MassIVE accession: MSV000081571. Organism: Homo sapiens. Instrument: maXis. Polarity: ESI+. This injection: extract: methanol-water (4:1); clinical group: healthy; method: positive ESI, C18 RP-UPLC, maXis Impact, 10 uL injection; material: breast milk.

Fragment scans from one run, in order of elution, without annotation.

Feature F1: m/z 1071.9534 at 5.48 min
115.0851 = 17
169.1368 = 22
183.1503 = 32
198.1249 = 26
211.1447 = 37
226.1198 = 100
227.1055 = 16
257.1235 = 19
323.1745 = 30
354.1817 = 17
388.1617 = 17
436.2545 = 34
440.2547 = 18
453.2460 = 19

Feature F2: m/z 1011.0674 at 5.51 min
115.0869 = 14
169.1315 = 20
183.1485 = 28
211.1439 = 23
226.1188 = 100
245.1307 = 18
309.1512 = 15
327.1660 = 14
339.1989 = 18
340.1634 = 13
410.2436 = 16
436.2558 = 20
453.2443 = 17
917.4608 = 14

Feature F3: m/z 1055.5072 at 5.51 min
115.0876 = 24
169.1353 = 19
183.1516 = 33
198.1256 = 19
203.1222 = 18
211.1453 = 25
226.1187 = 100
227.1178 = 17
231.1162 = 18
245.1273 = 20
354.1768 = 27
367.2306 = 19
453.2521 = 20
624.3705 = 22

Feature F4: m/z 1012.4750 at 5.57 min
169.0965 = 13
169.1322 = 17
183.1497 = 15
198.1240 = 17
211.1423 = 26
226.1197 = 100
226.1590 = 15
227.1207 = 14
294.1843 = 13
323.1686 = 13
436.2546 = 13
438.2311 = 16
448.2295 = 28
624.3722 = 13

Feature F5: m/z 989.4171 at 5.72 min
181.1018 = 17
183.1489 = 24
198.1222 = 27
211.1414 = 33
226.1184 = 100
227.1217 = 17
243.1426 = 17
249.1261 = 15
323.1666 = 26
369.2268 = 15
436.2526 = 21
511.2850 = 18
640.3802 = 20
753.4355 = 19

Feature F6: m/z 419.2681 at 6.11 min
211.0999 = 16
229.1116 = 19
247.1220 = 61
248.1238 = 6
265.1318 = 100
266.1354 = 13
283.1411 = 13

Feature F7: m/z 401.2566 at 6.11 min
211.1000 = 16
229.1107 = 25
247.1208 = 67
248.1257 = 6
249.1501 = 5
265.1324 = 100
266.1352 = 14
283.1419 = 15

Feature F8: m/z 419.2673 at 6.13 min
211.1000 = 15
229.1126 = 17
247.1209 = 49
248.1233 = 6
265.1322 = 100
266.1382 = 11
283.1436 = 7

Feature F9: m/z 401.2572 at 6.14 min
211.1053 = 13
229.1108 = 18
247.1217 = 62
249.1560 = 12
265.1314 = 100
283.1433 = 11
287.1678 = 5

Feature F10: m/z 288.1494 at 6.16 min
81.0689 = 5
128.9842 = 4
135.9250 = 5
211.0984 = 14
213.9650 = 6
229.1129 = 20
247.1221 = 57
248.1278 = 10
249.1564 = 6
265.0894 = 5
265.1306 = 100
266.1367 = 16
281.1102 = 7
283.1409 = 7

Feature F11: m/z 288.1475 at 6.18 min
112.9661 = 5
147.0363 = 5
151.0182 = 10
171.9850 = 6
189.1109 = 6
211.0982 = 25
229.1116 = 6
247.0347 = 6
247.1226 = 56
248.1224 = 6
263.0978 = 7
265.1322 = 100
266.1339 = 11
283.1425 = 11

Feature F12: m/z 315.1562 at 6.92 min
107.0858 = 5
149.0607 = 9
151.0221 = 5
189.0150 = 5
219.1681 = 7
220.1881 = 5
239.1338 = 17
253.0900 = 9
257.1418 = 27
273.1160 = 6
275.1532 = 100
276.1606 = 11
277.1627 = 6
293.1669 = 47

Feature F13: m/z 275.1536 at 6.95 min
128.9864 = 2
147.0005 = 2
149.0203 = 2
239.1325 = 26
240.1341 = 3
241.1333 = 2
257.1422 = 37
258.1456 = 4
275.1524 = 100

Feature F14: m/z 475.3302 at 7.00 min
239.1325 = 12
257.1412 = 21
275.1525 = 100
276.1550 = 11
293.1621 = 51
294.1645 = 9
311.1765 = 9

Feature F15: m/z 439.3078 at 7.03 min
239.1330 = 13
257.1393 = 26
275.1520 = 100
276.1575 = 13
293.1632 = 47
294.1619 = 5

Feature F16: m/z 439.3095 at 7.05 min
239.1321 = 20
257.1423 = 23
258.1454 = 5
275.1526 = 100
276.1575 = 16
277.1540 = 4
293.1606 = 33
294.1695 = 6
311.1824 = 5

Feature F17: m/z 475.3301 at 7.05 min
239.1319 = 28
257.1419 = 19
275.1525 = 100
276.1549 = 20
293.1639 = 52
311.1744 = 4

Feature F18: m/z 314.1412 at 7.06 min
129.0240 = 6
140.9947 = 4
149.0618 = 23
153.9831 = 5
169.0108 = 5
239.1345 = 20
251.0737 = 6
257.1425 = 27
271.0954 = 13
275.1532 = 100
276.1524 = 5
291.1238 = 5
293.1650 = 46
311.1900 = 5

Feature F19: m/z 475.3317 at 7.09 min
126.9455 = 4
136.9314 = 4
164.9815 = 5
190.9683 = 5
239.1336 = 13
257.1447 = 15
275.1516 = 100
276.1578 = 18
293.1642 = 41
294.1766 = 8
298.1721 = 5
311.1689 = 4
331.8520 = 4
405.1514 = 4

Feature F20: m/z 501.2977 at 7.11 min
228.9870 = 4
257.1429 = 5
275.1506 = 8
276.1515 = 5
293.1726 = 5
326.9552 = 6
341.3052 = 28
381.2953 = 6
443.2628 = 12
459.2180 = 5
461.2632 = 100
462.2665 = 18
477.2314 = 8
495.2453 = 5

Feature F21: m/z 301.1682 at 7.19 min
97.9514 = 4
110.9794 = 5
121.0333 = 5
136.9298 = 5
140.0547 = 4
190.9635 = 6
195.9654 = 4
234.9682 = 4
239.0905 = 5
265.1504 = 27
265.2229 = 4
283.1606 = 70
284.1616 = 4
301.1671 = 100

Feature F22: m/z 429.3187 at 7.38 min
155.0006 = 5
161.0103 = 4
163.1008 = 5
169.0504 = 8
191.0619 = 4
203.1040 = 5
216.9799 = 5
222.0806 = 5
230.9736 = 5
315.1624 = 4
317.1758 = 7
323.0150 = 4
335.1841 = 12
429.3181 = 100

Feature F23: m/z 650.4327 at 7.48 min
150.0484 = 7
164.0083 = 10
174.9706 = 7
184.0748 = 100
252.2640 = 7
252.9655 = 9
291.0934 = 7
297.1293 = 6
312.2082 = 6
337.0977 = 8
453.2045 = 6
474.1351 = 6
584.7875 = 7
650.4370 = 11

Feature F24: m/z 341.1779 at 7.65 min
95.0524 = 4
128.9878 = 4
165.0051 = 7
185.0451 = 4
187.0651 = 4
193.0367 = 4
201.0478 = 10
219.0530 = 6
223.0643 = 11
227.0535 = 5
229.0811 = 4
241.0747 = 8
339.1664 = 5
341.1787 = 100

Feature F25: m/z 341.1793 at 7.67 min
97.9731 = 6
107.0872 = 8
165.0043 = 11
171.0372 = 9
179.0349 = 11
184.0415 = 7
191.0536 = 6
193.0541 = 10
201.0309 = 6
219.0517 = 8
241.0764 = 8
261.0855 = 9
318.1797 = 7
341.1770 = 100

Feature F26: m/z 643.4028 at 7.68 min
341.1794 = 100
342.1875 = 22
359.1877 = 16
360.1975 = 4
641.3753 = 8

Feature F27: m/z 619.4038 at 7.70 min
317.1804 = 7
341.1784 = 100
342.1820 = 11
359.1882 = 19
393.9715 = 12
413.9801 = 8
415.9662 = 7
455.9913 = 15
457.9823 = 7
475.9972 = 14
477.9890 = 28
540.0043 = 81
558.0166 = 29
617.5176 = 6

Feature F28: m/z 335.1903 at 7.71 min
110.9766 = 10
116.9878 = 9
140.9852 = 26
142.9989 = 10
157.0164 = 9
160.9874 = 9
179.0129 = 12
189.0028 = 10
199.0259 = 9
210.0122 = 12
275.0717 = 9
317.1786 = 100
318.1857 = 12
335.1885 = 81

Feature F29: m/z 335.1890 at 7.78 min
130.9998 = 11
153.0002 = 11
155.0041 = 8
169.0154 = 10
174.9886 = 16
185.0474 = 14
191.0035 = 10
211.1015 = 9
253.0494 = 8
257.0671 = 9
302.2049 = 8
317.1786 = 100
318.1872 = 20
335.1882 = 70

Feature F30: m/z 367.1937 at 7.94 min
91.0552 = 7
105.0726 = 7
116.9797 = 6
135.1204 = 7
163.0322 = 8
197.0089 = 7
199.1754 = 6
227.0596 = 7
237.0829 = 12
241.0410 = 6
259.0276 = 6
277.1051 = 11
365.1037 = 52
367.1957 = 100

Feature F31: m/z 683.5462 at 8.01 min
194.0848 = 5
215.0777 = 5
279.0382 = 5
299.1250 = 4
317.1800 = 5
349.2145 = 6
351.2299 = 6
353.2657 = 100
354.2706 = 22
373.2133 = 5
382.1756 = 10
411.8038 = 5
555.9503 = 4
681.2654 = 5

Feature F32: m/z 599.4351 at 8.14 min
319.1949 = 36
320.1962 = 5
337.2055 = 100
338.2089 = 23
355.2151 = 17

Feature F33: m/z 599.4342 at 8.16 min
319.1971 = 26
320.1956 = 7
321.2274 = 5
337.2054 = 100
338.2097 = 15
339.2184 = 5
355.2169 = 26

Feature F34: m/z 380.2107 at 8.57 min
131.0021 = 64
140.9861 = 25
153.0197 = 33
157.0173 = 34
169.0202 = 29
170.9944 = 40
174.9892 = 51
176.9813 = 24
185.0097 = 38
189.0067 = 100
195.0665 = 23
199.0282 = 30
203.0255 = 51
209.0849 = 23

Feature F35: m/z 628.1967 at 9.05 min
223.0615 = 55
225.0463 = 34
281.0494 = 21
285.0110 = 34
297.0864 = 18
299.0660 = 32
300.0643 = 24
355.0728 = 100
356.0729 = 52
357.0660 = 18
359.0294 = 24
360.0319 = 18
371.0986 = 28
373.0895 = 15

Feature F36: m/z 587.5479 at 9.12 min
113.0734 = 6
136.9895 = 7
184.0713 = 9
210.0372 = 6
215.0257 = 7
266.2597 = 6
299.1421 = 16
305.1736 = 7
311.1833 = 7
413.9784 = 7
506.3563 = 7
523.7848 = 8
546.9921 = 6
587.5502 = 100

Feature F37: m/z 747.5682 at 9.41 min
137.1333 = 5
175.1341 = 5
184.0742 = 26
265.2549 = 4
267.2708 = 5
337.2754 = 7
341.3065 = 6
361.2756 = 9
387.2928 = 7
602.5232 = 6
603.5363 = 100
604.5385 = 66
605.5457 = 25
606.5482 = 6

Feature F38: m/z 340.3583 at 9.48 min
88.0771 = 15
88.0943 = 4
93.0731 = 4
175.0831 = 4
184.0742 = 6
189.0078 = 4
198.1043 = 4
222.0749 = 5
240.8783 = 4
247.2484 = 4
303.3154 = 4
338.3429 = 8
340.3560 = 100

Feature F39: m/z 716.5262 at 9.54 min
87.0452 = 14
161.1294 = 6
184.0746 = 63
221.2372 = 6
243.0897 = 6
261.2143 = 6
263.2567 = 7
282.2731 = 9
312.2018 = 5
313.2787 = 7
575.5066 = 100
576.5066 = 24
577.5239 = 29
713.5625 = 6

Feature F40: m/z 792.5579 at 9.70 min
184.0740 = 26
185.0721 = 9
185.0994 = 6
267.2664 = 9
351.2726 = 6
354.2791 = 9
385.2750 = 5
604.5397 = 27
605.5479 = 19
606.5526 = 6
651.5352 = 100
652.5437 = 38
653.5428 = 15
654.5456 = 6

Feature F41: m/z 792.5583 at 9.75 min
111.1180 = 7
155.0843 = 6
175.1329 = 8
184.0723 = 26
267.2669 = 10
342.3035 = 10
354.2805 = 6
603.5368 = 13
604.5367 = 33
605.5485 = 14
606.5482 = 8
651.5358 = 100
652.5426 = 59
653.5427 = 10

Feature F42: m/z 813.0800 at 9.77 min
117.0908 = 10
175.1361 = 9
184.0737 = 100
185.0735 = 6
207.9943 = 4
447.2860 = 9
563.3839 = 6
679.4562 = 7
737.5131 = 5

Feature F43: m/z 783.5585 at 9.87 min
184.0746 = 100
185.0754 = 6
203.1276 = 6
341.1907 = 5
417.2496 = 7
475.2876 = 8
476.2904 = 4
591.3730 = 8
650.4181 = 4
707.4568 = 7
765.4999 = 5

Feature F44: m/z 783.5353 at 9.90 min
122.1086 = 5
137.1075 = 4
184.0736 = 100
185.0726 = 4
291.2144 = 5
417.2410 = 4
475.2844 = 7
533.3319 = 5
534.3345 = 4
591.3911 = 7
707.4585 = 6
708.4556 = 5

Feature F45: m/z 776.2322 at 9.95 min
167.0570 = 16
223.0636 = 26
224.0671 = 14
225.0445 = 19
285.0093 = 17
299.0614 = 37
355.0704 = 100
356.0727 = 40
357.0695 = 15
359.0301 = 59
360.0287 = 17
371.1039 = 28
373.0819 = 19
429.0900 = 18

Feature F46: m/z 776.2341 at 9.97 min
167.0577 = 17
223.0643 = 29
225.0464 = 17
281.0508 = 17
285.0131 = 21
299.0607 = 49
300.0698 = 13
355.0712 = 100
356.0710 = 39
357.0675 = 15
359.0290 = 34
371.0991 = 17
429.0898 = 16
430.0950 = 14

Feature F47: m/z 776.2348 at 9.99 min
223.0645 = 16
281.0517 = 12
285.0098 = 25
297.0835 = 20
299.0622 = 48
355.0687 = 100
356.0762 = 22
357.0653 = 14
359.0273 = 39
360.0309 = 12
371.1011 = 30
373.0826 = 12
429.0881 = 22
445.1178 = 11

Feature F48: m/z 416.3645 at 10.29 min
135.0815 = 5
150.0679 = 30
151.0758 = 100
152.0808 = 13
177.0914 = 10
191.1042 = 22
205.1228 = 5
416.3630 = 21

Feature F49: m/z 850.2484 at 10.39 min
223.0622 = 42
281.0494 = 15
297.0844 = 9
299.0653 = 41
300.0629 = 16
355.0716 = 100
356.0815 = 27
357.0601 = 11
359.0255 = 33
361.0277 = 12
371.1004 = 33
372.0986 = 13
374.0831 = 14
429.0909 = 12
